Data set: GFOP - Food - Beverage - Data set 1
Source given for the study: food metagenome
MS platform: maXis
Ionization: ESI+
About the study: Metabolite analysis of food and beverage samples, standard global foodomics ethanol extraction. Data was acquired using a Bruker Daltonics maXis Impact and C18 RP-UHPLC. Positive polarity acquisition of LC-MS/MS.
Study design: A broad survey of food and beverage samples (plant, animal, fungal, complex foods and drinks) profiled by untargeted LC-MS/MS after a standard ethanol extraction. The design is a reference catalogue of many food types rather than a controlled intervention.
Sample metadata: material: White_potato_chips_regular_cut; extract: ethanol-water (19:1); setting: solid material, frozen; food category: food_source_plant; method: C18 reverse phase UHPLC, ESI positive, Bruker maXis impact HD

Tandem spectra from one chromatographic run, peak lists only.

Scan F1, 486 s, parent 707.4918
```
	89.0576 / 3.4
	147.0816 / 4.1
	184.0727 / 21.2
	247.2062 / 5.6
	707.4901 / 100.0
```

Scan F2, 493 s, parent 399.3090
```
	163.0123 / 1.8
	175.0140 / 1.7
	319.1855 / 1.9
	337.2052 / 10.0
	355.2178 / 2.7
	399.3078 / 100.0
```

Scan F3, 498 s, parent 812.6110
```
	148.9990 / 7.4
	184.0736 / 91.1
	305.2441 / 5.8
	629.5507 / 16.0
	631.5576 / 7.4
	686.6068 / 55.6
	687.6104 / 25.2
	690.6354 / 15.7
	691.6512 / 8.1
	809.5755 / 7.4
	812.6147 / 100.0
```

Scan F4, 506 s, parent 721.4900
```
	148.9984 / 51.6
	149.1328 / 24.4
	184.0750 / 33.1
	335.2574 / 24.7
	461.2778 / 18.7
	573.4855 / 29.7
	577.5131 / 32.0
	578.5149 / 19.9
	595.4684 / 100.0
	596.4678 / 45.2
	597.4845 / 34.9
	599.5099 / 34.7
```

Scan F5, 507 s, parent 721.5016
```
	148.9958 / 12.7
	184.0738 / 9.0
	261.2293 / 3.9
	335.2565 / 3.7
	577.5146 / 4.1
	595.4747 / 33.1
	596.4764 / 7.8
	599.5115 / 6.9
	721.5038 / 100.0
```

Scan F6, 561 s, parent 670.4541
```
	283.2640 / 5.3
	573.4900 / 6.4
	667.4003 / 16.9
	668.3988 / 5.6
	670.4542 / 100.0
```

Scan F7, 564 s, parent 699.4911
```
	95.0872 / 8.1
	183.0425 / 7.3
	184.0726 / 23.0
	261.2220 / 16.8
	263.2368 / 7.5
	313.2738 / 10.7
	339.2913 / 7.7
	573.4866 / 100.0
	574.4936 / 47.5
	575.4993 / 34.5
	577.5135 / 9.1
	599.5032 / 27.6
	600.5147 / 8.2
	602.5320 / 8.9
```

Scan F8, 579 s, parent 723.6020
```
	121.1019 / 6.1
	148.9984 / 25.3
	184.0729 / 15.9
	261.2196 / 6.3
	573.4876 / 10.6
	595.4714 / 35.9
	596.4744 / 16.7
	597.4849 / 8.7
	598.4929 / 5.2
	599.5012 / 16.5
	600.5049 / 8.9
	601.5164 / 18.1
	721.4765 / 19.2
	723.6013 / 100.0
```

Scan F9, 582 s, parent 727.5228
```
	184.0733 / 100.0
	599.5047 / 6.4
	600.5063 / 4.3
	601.5202 / 9.9
	602.5215 / 6.5
	603.5388 / 4.2
	605.5535 / 3.3
	724.6024 / 3.6
```

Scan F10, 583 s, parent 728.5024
```
	184.0732 / 100.0
	185.0772 / 5.2
	599.5046 / 4.8
	601.5190 / 7.2
	603.5315 / 4.2
	605.5532 / 3.3
	728.4963 / 19.5
```

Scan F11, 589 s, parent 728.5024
```
	184.0728 / 100.0
	185.0778 / 3.4
	339.2863 / 3.4
	599.5055 / 5.9
	601.5174 / 11.5
	602.5240 / 3.9
	603.5352 / 4.6
	605.5493 / 4.4
	728.4959 / 10.5
```

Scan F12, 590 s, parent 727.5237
```
	184.0731 / 100.0
	185.0771 / 4.7
	339.2882 / 7.6
	599.5017 / 10.4
	600.5111 / 6.6
	601.5150 / 14.8
	602.5197 / 6.0
	603.5310 / 6.6
	604.5334 / 3.1
	605.5446 / 4.8
```

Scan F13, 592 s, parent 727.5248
```
	183.0425 / 3.5
	184.0733 / 100.0
	185.0761 / 3.6
	339.2880 / 5.9
	575.4981 / 3.4
	599.5034 / 11.1
	600.5060 / 5.2
	601.5223 / 15.9
	602.5165 / 8.0
	603.5353 / 6.5
	605.5488 / 5.7
```

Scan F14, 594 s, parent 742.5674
```
	184.0730 / 100.0
	185.0760 / 6.9
	306.2794 / 4.1
	601.5197 / 21.6
	602.5211 / 10.3
	603.5322 / 6.6
	742.5748 / 4.7
```

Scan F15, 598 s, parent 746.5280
```
	148.9969 / 8.3
	184.0734 / 100.0
	185.0780 / 11.3
	447.2945 / 3.4
	601.5168 / 4.6
	602.5218 / 11.1
	603.5361 / 9.2
	604.5397 / 4.3
	743.5752 / 3.6
	744.5584 / 5.7
```

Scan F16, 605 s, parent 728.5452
```
	124.9989 / 3.6
	183.0410 / 4.0
	184.0735 / 100.0
	261.2198 / 3.3
	337.2718 / 4.1
	339.2893 / 8.3
	341.3057 / 3.6
	599.5005 / 17.1
	600.5037 / 8.0
	601.5176 / 23.3
	602.5205 / 7.5
	603.5314 / 12.0
	604.5389 / 5.9
	605.5516 / 13.0
```

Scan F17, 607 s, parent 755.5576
```
	148.9960 / 11.4
	184.0732 / 100.0
	185.0777 / 6.3
	361.2712 / 4.1
	573.4784 / 3.3
	575.5031 / 5.0
	605.5513 / 3.8
	627.5325 / 3.4
	629.5489 / 17.1
	630.5544 / 5.5
	631.5635 / 4.3
	753.5370 / 7.1
```

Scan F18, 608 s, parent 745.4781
```
	148.9968 / 21.0
	184.0732 / 100.0
	185.0763 / 7.4
	597.4896 / 5.1
	598.4828 / 3.1
	601.5195 / 19.8
	602.5241 / 9.2
	603.5316 / 9.2
	619.4717 / 14.9
	620.4753 / 7.3
	621.4831 / 4.1
	742.5763 / 4.2
	743.4606 / 3.4
	745.4767 / 18.1
```

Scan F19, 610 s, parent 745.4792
```
	148.9969 / 34.0
	184.0730 / 100.0
	185.0764 / 5.6
	465.2347 / 5.0
	597.4891 / 9.4
	601.5176 / 18.9
	602.5248 / 12.5
	603.5310 / 10.6
	619.4701 / 20.8
	620.4739 / 8.8
	621.4796 / 5.3
	742.5764 / 5.7
	743.4587 / 6.6
	745.4795 / 25.0
```

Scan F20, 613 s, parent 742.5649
```
	148.9971 / 30.3
	184.0734 / 100.0
	185.0762 / 5.3
	306.2787 / 5.7
	597.4857 / 16.0
	598.4906 / 10.3
	599.5016 / 10.1
	601.5161 / 22.6
	602.5242 / 7.1
	603.5320 / 7.8
	617.4508 / 4.8
	619.4702 / 22.6
	620.4739 / 6.2
	742.5737 / 7.9
```

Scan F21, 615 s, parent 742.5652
```
	148.9977 / 35.7
	184.0731 / 100.0
	185.0775 / 5.3
	306.2786 / 6.0
	465.2393 / 4.6
	597.4878 / 19.0
	598.4932 / 8.2
	599.5043 / 8.1
	601.5170 / 15.9
	602.5236 / 6.3
	603.5296 / 7.3
	617.4539 / 3.4
	619.4709 / 24.5
	620.4717 / 10.0
```

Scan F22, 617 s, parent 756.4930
```
	148.9975 / 13.5
	184.0728 / 100.0
	185.0757 / 4.5
	261.2241 / 5.4
	573.4883 / 5.8
	575.5061 / 6.0
	605.5493 / 8.3
	627.5322 / 8.9
	628.5286 / 4.6
	629.5485 / 29.9
	630.5538 / 11.2
	753.5328 / 8.8
	754.5446 / 5.3
	756.4902 / 91.7
```

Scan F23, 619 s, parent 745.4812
```
	148.9975 / 57.9
	184.0733 / 100.0
	465.2435 / 6.4
	597.4887 / 12.6
	598.4938 / 6.9
	599.5020 / 5.4
	601.5200 / 13.6
	602.5242 / 8.8
	603.5359 / 6.6
	619.4711 / 35.0
	620.4707 / 12.7
	621.4755 / 7.4
	743.4603 / 8.4
	745.4767 / 40.4
```

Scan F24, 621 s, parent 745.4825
```
	148.9974 / 68.1
	184.0731 / 100.0
	185.0776 / 7.8
	597.4920 / 14.5
	598.4894 / 7.3
	599.5029 / 7.7
	601.5153 / 22.3
	603.5306 / 9.6
	617.4536 / 7.8
	619.4699 / 46.5
	620.4727 / 17.0
	621.4879 / 11.7
	743.4600 / 9.9
	745.4773 / 51.1
```

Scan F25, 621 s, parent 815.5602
```
	148.9966 / 10.3
	184.0720 / 17.1
	298.2734 / 4.2
	629.5485 / 4.5
	669.5889 / 4.0
	686.6065 / 43.2
	687.6102 / 23.5
	688.6108 / 5.9
	690.6394 / 21.8
	691.5579 / 5.9
	691.6418 / 8.7
	812.6149 / 60.4
	813.6166 / 35.0
	815.5605 / 100.0
```

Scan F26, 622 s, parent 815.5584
```
	148.9970 / 9.0
	184.0729 / 19.2
	305.2452 / 4.9
	629.5532 / 3.9
	669.5800 / 3.8
	686.6061 / 50.5
	687.6107 / 23.2
	688.6123 / 6.0
	690.6389 / 26.4
	691.5599 / 7.7
	691.6407 / 9.1
	812.6123 / 64.0
	813.6189 / 39.0
	815.5610 / 100.0
```

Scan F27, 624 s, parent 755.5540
```
	148.9975 / 27.8
	183.0384 / 6.7
	184.0732 / 100.0
	335.2591 / 10.4
	369.3354 / 6.9
	573.4887 / 6.2
	605.5488 / 15.9
	627.5358 / 18.3
	628.5367 / 6.5
	629.5499 / 42.2
	630.5552 / 17.7
	631.5615 / 9.8
	752.5339 / 6.6
	753.5413 / 23.8
```

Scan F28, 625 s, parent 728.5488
```
	148.9954 / 10.5
	184.0735 / 100.0
	337.2745 / 19.0
	339.2901 / 11.2
	589.5201 / 40.7
	590.5287 / 16.4
	599.5018 / 40.4
	600.5084 / 15.7
	601.5180 / 69.3
	602.5222 / 23.1
	603.5313 / 36.6
	604.5405 / 10.8
	605.5502 / 39.3
	606.5540 / 10.6
```

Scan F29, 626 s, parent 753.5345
```
	121.1001 / 13.9
	148.9969 / 81.4
	167.0087 / 11.6
	184.0731 / 95.3
	369.3376 / 17.2
	605.5477 / 18.2
	625.5117 / 18.5
	627.5400 / 28.6
	628.5392 / 22.4
	629.5484 / 100.0
	630.5519 / 30.7
	750.5162 / 27.6
	751.5262 / 24.5
	753.5424 / 50.0
```

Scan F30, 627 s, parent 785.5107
```
	184.0734 / 100.0
	185.0764 / 6.7
	262.2538 / 3.9
	280.2628 / 9.3
	298.2747 / 11.2
	597.4904 / 8.2
	598.4901 / 4.7
	601.5248 / 4.0
	603.5359 / 4.5
	664.6259 / 73.1
	665.6274 / 7.0
	782.5701 / 8.0
	783.5797 / 4.3
	785.5122 / 78.2
```

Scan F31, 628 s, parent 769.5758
```
	184.0732 / 100.0
	185.0752 / 6.1
	330.2780 / 3.0
	341.3057 / 4.4
	627.5378 / 4.0
	629.5541 / 4.1
	643.5703 / 12.9
	644.5720 / 11.5
	767.4532 / 3.4
```

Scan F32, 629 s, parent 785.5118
```
	184.0731 / 99.7
	185.0743 / 7.5
	280.2625 / 6.3
	298.2760 / 14.2
	597.4877 / 10.1
	598.4897 / 4.0
	601.5193 / 4.6
	603.5411 / 4.2
	646.6130 / 4.4
	664.6249 / 82.7
	665.6339 / 5.3
	782.5693 / 4.9
	783.5792 / 4.0
	785.5135 / 100.0
```

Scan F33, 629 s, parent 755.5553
```
	148.9966 / 35.8
	183.0397 / 9.6
	184.0730 / 100.0
	369.3356 / 10.0
	573.4858 / 6.9
	605.5527 / 11.1
	627.5378 / 22.5
	628.5437 / 7.0
	629.5477 / 60.6
	630.5563 / 28.3
	631.5577 / 14.2
	657.5822 / 6.8
	752.5288 / 9.3
	753.5412 / 32.1
```

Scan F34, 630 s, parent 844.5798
```
	124.0876 / 4.4
	125.0760 / 2.1
	184.0737 / 3.0
	186.1259 / 2.7
	447.2911 / 1.9
	573.4877 / 2.0
	597.4860 / 4.3
	617.5195 / 1.8
	657.5869 / 4.0
	658.5899 / 4.0
	717.5862 / 1.9
	795.5580 / 2.1
	841.5997 / 2.1
	844.5787 / 100.0
```

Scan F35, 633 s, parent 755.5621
```
	148.9969 / 46.2
	183.0414 / 9.6
	184.0734 / 100.0
	261.2216 / 7.3
	335.2643 / 7.7
	573.4912 / 15.7
	605.5513 / 7.9
	627.5330 / 35.4
	628.5308 / 13.3
	629.5480 / 68.4
	630.5539 / 36.8
	631.5565 / 8.2
	632.5703 / 8.7
	753.5396 / 38.6
```

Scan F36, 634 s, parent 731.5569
```
	95.0866 / 6.6
	148.9955 / 7.8
	183.0393 / 6.5
	184.0735 / 100.0
	185.0762 / 7.7
	337.2809 / 7.0
	589.5148 / 14.1
	590.5197 / 5.8
	602.5259 / 11.4
	603.5333 / 21.0
	604.5394 / 9.4
	605.5514 / 54.1
	606.5529 / 23.0
	727.9681 / 6.7
```

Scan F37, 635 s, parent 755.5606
```
	148.9962 / 56.2
	183.0410 / 8.8
	184.0726 / 100.0
	261.2196 / 9.9
	369.3378 / 10.6
	573.4819 / 9.2
	606.5586 / 8.1
	627.5349 / 21.1
	628.5375 / 11.8
	629.5518 / 97.8
	630.5468 / 35.9
	631.5660 / 14.0
	657.5783 / 9.4
	753.5400 / 55.5
```

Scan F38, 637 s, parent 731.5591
```
	123.1152 / 7.1
	148.9974 / 10.4
	184.0734 / 100.0
	185.0790 / 9.1
	589.5171 / 12.8
	590.5276 / 8.2
	602.5228 / 19.6
	603.5325 / 25.6
	604.5431 / 8.2
	605.5511 / 49.4
	606.5541 / 25.5
	607.5615 / 6.6
	727.9794 / 6.3
	728.4758 / 7.2
```

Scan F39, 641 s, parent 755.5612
```
	148.9969 / 35.9
	183.0397 / 12.5
	184.0731 / 68.1
	261.2214 / 8.4
	369.3394 / 7.1
	573.4865 / 13.4
	605.5453 / 7.4
	606.5550 / 8.8
	627.5359 / 28.8
	628.5356 / 12.5
	629.5502 / 100.0
	630.5552 / 35.4
	631.5621 / 24.7
	753.5383 / 36.2
```

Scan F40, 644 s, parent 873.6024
```
	117.0911 / 2.7
	595.4629 / 2.1
	679.4420 / 3.3
	873.6032 / 100.0
```

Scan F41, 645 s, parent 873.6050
```
	157.1047 / 1.5
	186.1250 / 2.1
	233.1722 / 1.4
	389.2740 / 1.3
	505.3357 / 1.5
	563.3844 / 2.5
	573.4908 / 1.4
	621.4189 / 1.9
	679.4558 / 1.7
	737.5020 / 1.4
	873.6016 / 100.0
```

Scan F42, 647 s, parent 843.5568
```
	87.0448 / 1.9
	124.0843 / 2.2
	229.1425 / 1.8
	417.2408 / 1.4
	475.2971 / 2.4
	533.3333 / 2.0
	573.4767 / 1.3
	591.3736 / 2.6
	650.4211 / 1.5
	707.4573 / 2.5
	719.4567 / 2.2
	821.0548 / 1.9
	841.5807 / 2.0
	843.5559 / 100.0
```

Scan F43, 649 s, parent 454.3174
```
	242.2852 / 6.7
	452.5180 / 100.0
```

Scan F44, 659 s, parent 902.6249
```
	157.1050 / 1.8
	175.1298 / 2.1
	186.1263 / 2.1
	244.1670 / 1.7
	389.2455 / 1.6
	447.2937 / 2.1
	563.3814 / 2.9
	573.4874 / 6.7
	574.4896 / 2.9
	595.4625 / 1.6
	596.4755 / 2.9
	621.4172 / 1.7
	737.5106 / 3.3
	902.6240 / 100.0
```

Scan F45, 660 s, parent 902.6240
```
	175.1355 / 2.1
	335.1530 / 2.4
	389.2551 / 1.6
	505.3360 / 2.4
	573.4835 / 5.2
	574.4952 / 2.8
	595.4764 / 3.3
	621.4172 / 1.6
	679.4594 / 3.1
	737.5020 / 1.6
	900.6349 / 1.7
	902.6206 / 100.0
```

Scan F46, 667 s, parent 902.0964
```
	87.0449 / 2.5
	200.1189 / 2.1
	335.1565 / 2.1
	475.2841 / 3.4
	533.3275 / 2.9
	573.4874 / 8.7
	574.4974 / 2.4
	595.4755 / 5.1
	596.4744 / 3.2
	707.4515 / 3.3
	765.4973 / 2.7
	879.0939 / 2.1
	899.6253 / 4.0
	902.0987 / 100.0
```

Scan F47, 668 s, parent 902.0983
```
	258.1655 / 2.0
	335.1555 / 3.6
	417.2467 / 1.6
	475.2844 / 3.1
	533.3335 / 2.0
	573.4852 / 3.3
	591.3749 / 3.3
	595.4959 / 2.1
	707.4598 / 1.7
	708.4498 / 1.5
	765.5008 / 2.0
	879.1116 / 1.7
	899.6108 / 2.1
	902.0975 / 100.0
```

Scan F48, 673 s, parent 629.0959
```
	381.2534 / 3.5
	629.0933 / 100.0
```

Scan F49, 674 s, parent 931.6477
```
	175.1325 / 2.0
	335.1486 / 5.0
	337.1447 / 1.9
	447.2982 / 2.3
	573.4893 / 5.6
	595.4741 / 4.5
	596.4818 / 3.1
	599.5083 / 4.4
	621.4113 / 2.0
	679.4713 / 1.9
	737.5023 / 2.3
	853.5790 / 1.9
	874.6994 / 2.4
	931.6420 / 100.0
```

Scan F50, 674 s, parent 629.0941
```
	447.2947 / 3.4
	629.0950 / 100.0
```

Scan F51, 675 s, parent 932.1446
```
	99.0790 / 1.9
	117.0893 / 1.9
	239.2353 / 1.8
	335.1535 / 4.7
	573.4496 / 2.1
	573.4858 / 3.5
	574.4888 / 3.3
	595.4690 / 5.2
	596.4734 / 2.0
	599.5114 / 3.5
	622.4286 / 2.0
	873.6791 / 1.8
	930.6178 / 38.7
	932.1431 / 100.0
```

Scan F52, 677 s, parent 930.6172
```
	117.0870 / 2.8
	175.1332 / 3.3
	200.1223 / 2.8
	279.0832 / 2.9
	335.1539 / 4.2
	533.3362 / 2.4
	573.4860 / 3.2
	595.4628 / 3.7
	599.5021 / 3.9
	621.4145 / 2.8
	707.4483 / 2.5
	765.4987 / 3.5
	873.6984 / 2.4
	930.6154 / 100.0
```

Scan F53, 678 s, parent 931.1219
```
	87.0443 / 1.6
	99.0794 / 2.5
	117.0915 / 1.7
	335.1515 / 3.1
	475.2814 / 1.7
	533.3294 / 2.3
	573.4892 / 3.5
	591.3768 / 2.3
	595.4750 / 4.9
	596.4792 / 2.2
	599.5015 / 2.0
	765.4990 / 3.8
	873.6948 / 2.1
	931.1181 / 100.0
```

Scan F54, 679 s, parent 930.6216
```
	335.1541 / 3.2
	417.2451 / 2.0
	475.2904 / 1.8
	533.3325 / 3.1
	573.4972 / 2.2
	595.4654 / 1.4
	599.5049 / 2.6
	765.4991 / 1.7
	823.5569 / 1.8
	824.5568 / 1.6
	908.1233 / 1.3
	928.6349 / 2.3
	930.6162 / 100.0
```

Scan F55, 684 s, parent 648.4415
```
	647.4283 / 16.0
	647.7667 / 11.7
	648.1072 / 100.0
	648.4417 / 91.6
	648.5637 / 3.5
	648.7768 / 80.3
```

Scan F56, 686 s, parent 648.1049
```
	447.2859 / 1.9
	563.3839 / 2.3
	648.1059 / 100.0
```

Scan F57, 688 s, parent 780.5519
```
	146.9803 / 22.3
	148.9976 / 100.0
	184.0744 / 24.0
	575.5104 / 13.9
	597.4869 / 16.8
	598.4954 / 12.7
	631.5620 / 18.7
	651.5367 / 19.1
	653.5458 / 50.1
	654.5519 / 22.8
	721.4775 / 20.5
	777.5406 / 31.5
	778.5413 / 21.6
	780.5568 / 70.7
```

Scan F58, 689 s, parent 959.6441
```
	87.0405 / 2.2
	475.2950 / 2.9
	505.3396 / 2.6
	957.1650 / 2.5
	959.6381 / 100.0
```

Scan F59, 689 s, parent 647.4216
```
	380.2481 / 7.1
	389.2384 / 7.4
	438.2903 / 11.3
	452.2750 / 6.0
	496.3393 / 9.7
	632.0807 / 6.7
	632.4188 / 8.0
	633.0826 / 6.3
	647.4178 / 100.0
```

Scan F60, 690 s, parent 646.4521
```
	380.2412 / 84.2
	467.3004 / 74.0
	496.3320 / 63.8
	632.4182 / 100.0
	632.7539 / 69.3
```

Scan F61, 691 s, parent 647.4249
```
	313.1930 / 3.9
	481.3093 / 4.6
	496.3307 / 4.7
	505.3333 / 7.2
	525.3594 / 3.9
	632.0876 / 4.7
	632.7632 / 4.9
	647.4188 / 100.0
```

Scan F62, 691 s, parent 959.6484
```
	200.1206 / 2.4
	417.2476 / 2.9
	475.2868 / 1.9
	591.3757 / 2.3
	649.4149 / 2.8
	765.4934 / 3.7
	824.5323 / 2.1
	872.5765 / 2.4
	957.6647 / 2.0
	959.6371 / 100.0
```

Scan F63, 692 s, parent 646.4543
```
	175.1377 / 61.4
	632.0870 / 100.0
	632.7451 / 72.5
```

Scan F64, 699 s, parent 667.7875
```
	651.4333 / 3.6
	652.1046 / 3.4
	667.7877 / 100.0
```

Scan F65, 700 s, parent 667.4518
```
	157.0996 / 2.0
	438.7896 / 2.6
	467.3130 / 2.1
	475.2816 / 2.1
	510.8223 / 1.9
	651.4282 / 2.7
	651.7753 / 3.2
	667.4486 / 100.0
```

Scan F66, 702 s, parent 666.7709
```
	298.2743 / 4.3
	389.2547 / 4.8
	447.2910 / 3.4
	651.4275 / 7.4
	652.1165 / 4.4
	666.7699 / 100.0
```

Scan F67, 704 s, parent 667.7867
```
	186.1272 / 1.4
	313.2048 / 1.1
	438.2820 / 1.0
	651.4304 / 2.7
	667.7872 / 100.0
```

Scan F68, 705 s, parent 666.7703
```
	175.1337 / 3.2
	342.2181 / 3.3
	409.2721 / 6.1
	496.3313 / 3.6
	646.4302 / 3.6
	649.4229 / 3.6
	651.4337 / 3.7
	651.7691 / 4.8
	663.5180 / 3.3
	666.7714 / 100.0
```

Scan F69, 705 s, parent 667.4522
```
	447.2907 / 1.4
	467.3085 / 1.1
	651.7685 / 2.3
	665.4526 / 1.2
	667.4529 / 100.0
```

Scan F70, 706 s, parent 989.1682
```
	988.6605 / 100.0
	989.1582 / 92.8
	989.5642 / 3.7
```

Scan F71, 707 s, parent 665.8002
```
	298.2745 / 100.0
	409.2702 / 96.4
	438.2880 / 85.7
	467.3089 / 96.4
	663.4677 / 96.4
```

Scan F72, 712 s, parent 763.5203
```
	101.0709 / 93.8
	102.0725 / 3.4
	148.9970 / 3.9
	184.0734 / 100.0
	185.0735 / 8.6
	760.5818 / 10.1
	761.5897 / 4.7
	763.5239 / 3.2
```

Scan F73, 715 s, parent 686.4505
```
	481.3054 / 3.3
	671.1231 / 4.0
	671.4448 / 3.4
	683.4360 / 2.7
	684.4365 / 3.2
	686.4512 / 100.0
```

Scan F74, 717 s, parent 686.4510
```
	670.7753 / 5.9
	671.1160 / 8.0
	671.4483 / 3.2
	683.4444 / 4.1
	684.4479 / 3.4
	686.4493 / 100.0
```

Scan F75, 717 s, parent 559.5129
```
	515.3303 / 1.5
	559.5175 / 100.0
```

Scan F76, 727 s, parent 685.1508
```
	683.4309 / 100.0
```

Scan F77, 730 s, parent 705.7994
```
	423.2688 / 5.6
	577.5208 / 4.3
	690.4632 / 5.3
	690.7963 / 8.0
	705.8010 / 100.0
```

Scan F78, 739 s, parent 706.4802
```
	467.3011 / 2.5
	706.4796 / 100.0
```

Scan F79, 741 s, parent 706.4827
```
	705.4642 / 14.5
	705.7974 / 15.0
	706.1495 / 83.6
	706.4809 / 100.0
	706.6067 / 2.0
	706.8185 / 66.9
```

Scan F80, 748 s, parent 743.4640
```
	148.9965 / 21.9
	184.0722 / 4.2
	301.2122 / 10.8
	465.2359 / 12.7
	467.2595 / 4.2
	487.2173 / 7.6
	489.2418 / 5.3
	599.5005 / 8.0
	619.4700 / 4.3
	621.4797 / 10.8
	622.5060 / 3.9
	740.4444 / 3.7
	743.4586 / 100.0
```

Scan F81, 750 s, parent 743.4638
```
	148.9970 / 25.0
	170.9792 / 6.8
	184.0725 / 9.0
	301.2092 / 5.2
	323.1948 / 5.1
	443.2530 / 5.0
	465.2357 / 12.1
	487.2180 / 10.3
	599.5076 / 5.7
	600.5049 / 5.4
	619.4724 / 5.6
	621.4831 / 13.8
	622.4909 / 3.8
	743.4615 / 100.0
```

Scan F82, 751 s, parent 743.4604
```
	148.9998 / 24.3
	170.9694 / 3.8
	301.2029 / 6.6
	323.1926 / 6.1
	443.2578 / 3.9
	465.2385 / 16.9
	467.2537 / 6.2
	487.2164 / 7.1
	599.5012 / 8.9
	621.4846 / 8.3
	622.4935 / 4.7
	741.4844 / 4.1
	743.4604 / 100.0
```

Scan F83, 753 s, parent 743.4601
```
	148.9975 / 26.2
	170.9816 / 13.6
	301.2124 / 8.9
	323.1982 / 7.3
	465.2374 / 17.1
	487.2207 / 7.6
	488.2281 / 4.0
	599.5026 / 8.3
	621.4866 / 14.9
	741.4398 / 4.8
	743.4596 / 100.0
```

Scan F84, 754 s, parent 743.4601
```
	148.9970 / 17.5
	170.9785 / 7.6
	301.2143 / 6.1
	323.1973 / 10.0
	443.2579 / 6.7
	465.2369 / 11.0
	467.2439 / 4.7
	487.2215 / 13.0
	489.2405 / 6.9
	599.5085 / 11.5
	617.4603 / 5.3
	621.4870 / 18.4
	622.4819 / 4.8
	743.4615 / 100.0
```

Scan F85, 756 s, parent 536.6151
```
	282.2769 / 8.5
	534.5638 / 4.3
	536.6158 / 100.0
```

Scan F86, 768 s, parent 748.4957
```
	148.9977 / 100.0
	465.2444 / 9.1
	467.2570 / 8.8
	599.5012 / 22.0
	600.5096 / 15.1
	621.4863 / 53.1
	622.4856 / 14.1
	623.4981 / 13.1
	744.4720 / 12.2
	744.8348 / 23.3
	745.1688 / 23.6
	745.4749 / 66.5
	746.4744 / 25.8
	748.4919 / 30.0
```

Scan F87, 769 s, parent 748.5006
```
	148.9979 / 100.0
	465.2380 / 14.7
	467.2531 / 11.2
	599.5034 / 22.1
	621.4854 / 61.9
	622.4871 / 25.9
	623.5104 / 20.8
	725.8420 / 16.2
	744.4669 / 11.9
	744.8301 / 39.1
	745.1599 / 31.2
	745.4769 / 94.3
	746.4753 / 41.3
	748.5001 / 41.5
```

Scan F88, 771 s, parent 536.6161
```
	270.3098 / 3.6
	282.2777 / 3.8
	536.6138 / 100.0
```

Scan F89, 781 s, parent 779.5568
```
	146.9811 / 43.5
	148.9971 / 74.5
	184.0747 / 25.5
	575.5063 / 11.0
	597.4917 / 27.6
	599.4971 / 15.0
	631.5632 / 22.1
	651.5342 / 16.6
	653.5511 / 55.4
	654.5514 / 13.1
	721.4807 / 22.0
	723.4919 / 14.4
	777.5359 / 24.7
	779.5573 / 100.0
```

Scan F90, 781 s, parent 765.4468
```
	101.0717 / 5.6
	148.9960 / 5.3
	170.9778 / 6.2
	184.0732 / 15.6
	323.1983 / 15.0
	324.1977 / 3.4
	459.2456 / 3.9
	465.2424 / 9.2
	466.2418 / 3.3
	487.2183 / 13.6
	488.2189 / 3.4
	637.5218 / 3.3
	763.5077 / 6.5
	765.4470 / 100.0
```

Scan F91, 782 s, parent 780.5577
```
	146.9823 / 58.3
	148.9966 / 100.0
	184.0734 / 47.1
	575.5101 / 14.3
	597.4849 / 30.4
	599.5007 / 26.5
	631.5688 / 23.8
	653.5462 / 57.6
	654.5532 / 26.7
	721.4794 / 27.5
	722.4842 / 15.3
	723.4852 / 18.3
	777.5397 / 18.5
	780.5564 / 83.1
```

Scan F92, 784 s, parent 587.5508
```
	558.0285 / 0.8
	587.5483 / 100.0
```
